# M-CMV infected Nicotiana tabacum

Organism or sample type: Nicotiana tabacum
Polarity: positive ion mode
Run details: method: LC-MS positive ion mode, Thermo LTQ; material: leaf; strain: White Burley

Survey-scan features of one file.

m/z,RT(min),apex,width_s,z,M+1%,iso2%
377.2,2.96,1.9e5,2,1,27,7
214.2,2.96,6.8e4,2,-,-,-
124.0,2.96,6.4e4,26,1,17,-
244.0,2.98,8.0e6,2,1,10,-
246.1,2.98,7.7e6,2,1,10,1
488.8,2.98,1.9e5,2,1,32,-
431.4,2.98,9.7e4,2,-,-,-
486.7,2.98,9.3e4,2,1,32,-
268.1,2.98,8.7e4,2,1,14,-
266.1,2.98,8.5e4,2,1,13,-
490.8,2.98,6.6e4,2,1,22,12
523.8,2.98,6.3e4,2,1,35,14
374.3,2.99,1.3e5,2,1,31,15
231.2,2.99,7.3e4,3,1,24,-
369.2,3.00,6.9e4,2,-,-,-
280.1,3.00,6.6e4,26,-,-,-
198.1,3.02,1.4e5,2,-,-,-
197.1,3.03,3.9e5,2,-,-,-
218.1,3.03,8.2e4,2,-,-,-
219.2,3.03,7.2e4,2,-,-,-
196.0,3.04,4.5e5,2,-,-,-
432.3,3.04,1.3e5,2,1,26,11
406.2,3.05,2.0e5,2,1,17,5
411.4,3.05,9.2e4,2,1,25,24
182.1,3.07,7.2e4,2,-,-,-
370.1,3.08,1.6e5,2,1,15,-
304.1,3.10,6.5e4,27,-,-,-
201.2,3.10,2.2e5,2,1,17,-
95.7,3.12,2.2e5,5,-,-,-
423.3,3.13,1.1e5,2,1,24,-
238.3,3.15,1.2e5,2,-,-,-
537.1,3.16,2.5e5,2,1,29,6
476.4,3.16,7.8e4,2,1,31,-
559.4,3.16,6.4e4,2,1,27,13
93.0,3.18,7.9e4,174,-,-,-
400.2,3.19,1.1e5,2,-,-,-
299.2,3.19,9.4e4,2,1,25,-
688.3,3.21,6.8e4,2,1,35,15
234.1,3.22,8.6e6,2,1,11,2
239.1,3.22,4.9e5,2,1,13,-
217.2,3.22,1.6e6,2,1,13,2
455.0,3.22,6.2e5,3,-,-,-
188.1,3.25,2.8e5,2,1,16,7
95.6,3.25,1.8e5,3,-,-,-
210.1,3.25,1.1e5,2,-,-,-
266.1,3.27,5.0e5,2,1,12,-
271.2,3.27,1.1e5,2,-,-,-
172.1,3.27,8.7e4,3,-,-,-
423.3,3.29,6.7e4,3,1,24,-
236.2,3.29,6.9e4,2,-,-,-
96.1,3.33,4.2e5,10,-,-,-
321.1,3.33,2.3e5,2,1,22,-
343.2,3.33,8.3e4,2,1,26,-
688.3,3.35,8.6e4,2,1,37,11
302.2,3.35,6.6e4,3,-,-,-
704.1,3.35,7.0e4,2,1,39,-
321.1,3.38,1.2e5,2,1,18,-
270.2,3.40,9.1e4,3,-,-,-
298.1,3.43,6.7e4,2,1,23,-
151.1,3.45,1.1e6,2,1,15,2
150.2,3.45,1.1e5,2,-,-,-
197.1,3.46,3.0e5,2,-,-,-
192.1,3.46,1.0e5,2,1,15,-
96.7,3.48,1.5e6,165,-,-,-
487.4,3.49,8.7e4,2,1,26,8
482.2,3.49,8.7e4,2,1,25,-
569.7,3.52,6.9e4,2,1,28,8
389.4,3.52,7.7e5,2,-,-,-
390.4,3.52,4.1e5,2,1,29,6
388.4,3.52,8.3e4,2,-,-,-
326.1,3.52,7.7e4,2,1,22,-
218.3,3.53,2.9e6,2,1,13,2
199.1,3.59,4.8e6,2,1,13,2
204.1,3.59,1.2e6,2,1,15,2
383.0,3.59,2.9e5,2,-,-,-
384.0,3.59,1.9e5,2,1,34,-
447.1,3.59,7.5e4,2,-,-,-
198.0,3.60,1.8e7,2,-,-,-
181.1,3.60,5.2e6,2,-,-,-
203.1,3.60,3.9e6,2,-,-,-
182.2,3.60,1.4e6,2,1,17,3
232.9,3.60,8.4e4,2,-,-,-
446.1,3.60,7.7e4,3,-,-,-
219.1,3.60,6.2e4,2,-,-,-
262.3,3.60,2.2e6,2,1,15,2
180.2,3.60,1.9e6,2,-,-,-
135.1,3.60,5.4e5,4,-,-,-
179.2,3.60,2.2e5,2,-,-,-
151.1,3.60,2.1e5,4,-,-,-
377.5,3.60,1.9e5,2,1,14,-
383.2,3.60,1.7e5,3,-,-,-
136.1,3.60,1.7e5,3,1,12,-
378.8,3.60,6.9e4,2,-,-,-
202.0,3.61,2.2e5,1,-,-,-
134.2,3.61,7.5e4,4,-,-,-
174.2,3.63,2.8e5,2,1,14,-
195.9,3.63,1.1e5,30,-,-,-
841.4,3.63,9.2e4,2,1,43,22
700.3,3.64,7.5e4,2,1,58,12
95.9,3.64,2.7e5,8,-,-,-
